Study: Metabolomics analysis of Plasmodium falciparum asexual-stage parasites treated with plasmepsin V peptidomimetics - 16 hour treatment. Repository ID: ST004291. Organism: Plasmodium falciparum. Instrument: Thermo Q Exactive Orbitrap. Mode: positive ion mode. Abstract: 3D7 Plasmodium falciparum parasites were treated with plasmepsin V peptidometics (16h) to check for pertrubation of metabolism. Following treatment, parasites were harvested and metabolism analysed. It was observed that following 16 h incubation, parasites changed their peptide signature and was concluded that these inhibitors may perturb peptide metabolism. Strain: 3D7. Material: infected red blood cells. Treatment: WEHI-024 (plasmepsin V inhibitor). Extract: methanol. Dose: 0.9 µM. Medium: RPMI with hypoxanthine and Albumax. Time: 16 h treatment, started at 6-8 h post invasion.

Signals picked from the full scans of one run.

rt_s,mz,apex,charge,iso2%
308,128.937,7.5e4,-,-
308,650.639,6.3e4,-,-
308,222.112,5.8e4,-,-
308,236.922,5.6e4,-,-
308,146.060,5.1e4,-,-
308,643.526,4.5e4,-,-
308,172.116,4.1e4,-,-
308,167.090,3.9e4,-,-
309,235.080,6.9e4,-,-
309,298.096,5.5e4,-,-
309,927.285,4.9e4,-,-
309,528.889,5.2e4,-,-
309,707.539,4.4e4,-,-
310,128.961,7.9e4,-,-
310,692.520,4.2e4,-,-
310,226.053,3.9e4,-,-
311,370.354,1.3e5,-,-
311,404.388,1.1e5,-,-
311,90.633,7.2e4,-,-
311,850.586,4.8e4,-,-
311,320.904,4.7e4,-,-
311,749.584,4.2e4,-,-
311,145.097,3.7e4,-,-
312,194.117,2.1e5,-,-
312,738.810,1.7e5,-,-
312,87.511,4.3e4,-,-
313,128.963,7.7e4,-,-
313,403.885,5.4e4,-,-
313,622.357,3.8e4,-,-
314,840.701,5.4e4,-,-
315,633.850,7.5e4,-,-
315,779.831,5.1e4,-,-
315,748.329,4.4e4,-,-
315,843.301,4.3e4,-,-
316,130.957,7.8e4,-,-
317,1094.748,6.8e4,-,-
317,475.873,4.6e4,-,-
318,537.874,1.2e5,-,-
318,87.624,1.0e5,-,-
318,643.838,1.0e5,-,-
318,873.801,9.9e4,-,-
318,251.164,7.0e4,-,-
318,104.070,5.8e4,-,-
318,100.112,5.8e4,-,-
318,759.322,4.9e4,-,-
318,122.081,4.7e4,-,-
318,172.116,4.2e4,-,-
318,359.921,4.0e4,-,-
318,571.849,3.9e4,-,-
319,979.766,9.2e4,-,-
319,370.354,8.8e4,-,-
319,592.798,7.4e4,-,-
319,696.818,5.8e4,-,-
319,130.966,5.3e4,-,-
319,214.099,4.0e4,-,-
319,796.581,3.9e4,-,-
320,87.400,6.8e4,-,-
320,1063.748,4.4e4,-,-
320,748.625,4.0e4,-,-
320,315.300,3.8e4,-,-
320,969.776,3.8e4,-,-
320,898.787,3.7e4,-,-
321,570.846,3.5e5,-,-
321,319.903,8.5e4,-,-
321,236.180,6.0e4,-,-
321,246.169,4.4e4,-,-
321,1032.753,4.1e4,-,-
322,549.868,5.4e4,-,-
322,90.744,4.3e4,-,-
323,226.053,4.6e4,-,-
323,298.922,3.9e4,-,-
323,274.897,3.6e4,-,-
324,658.773,1.1e5,-,-
324,90.521,6.4e4,-,-
324,726.553,5.4e4,-,-
324,781.594,4.9e4,-,-
325,470.370,7.4e4,-,-
325,818.714,5.8e4,-,-
325,612.836,4.5e4,-,-
325,145.097,4.3e4,-,-
325,902.814,3.9e4,-,-
326,1116.736,4.2e4,-,-
326,199.169,3.6e4,-,-
326,636.791,8.0e4,-,-
327,381.903,6.4e4,-,-
327,928.755,3.7e4,-,-
328,800.810,3.7e5,1,-
328,968.774,2.1e5,-,-
328,447.849,4.4e4,-,-
328,780.800,4.1e4,-,-
328,1011.267,3.8e4,-,-
329,1052.758,1.6e5,-,-
329,128.963,7.3e4,-,-
329,90.521,7.0e4,-,-
329,844.729,6.7e4,-,-
329,539.847,5.5e4,-,-
329,475.874,4.6e4,-,-
329,630.617,3.7e4,-,-
330,621.855,1.3e5,-,-
330,796.585,3.7e4,-,-
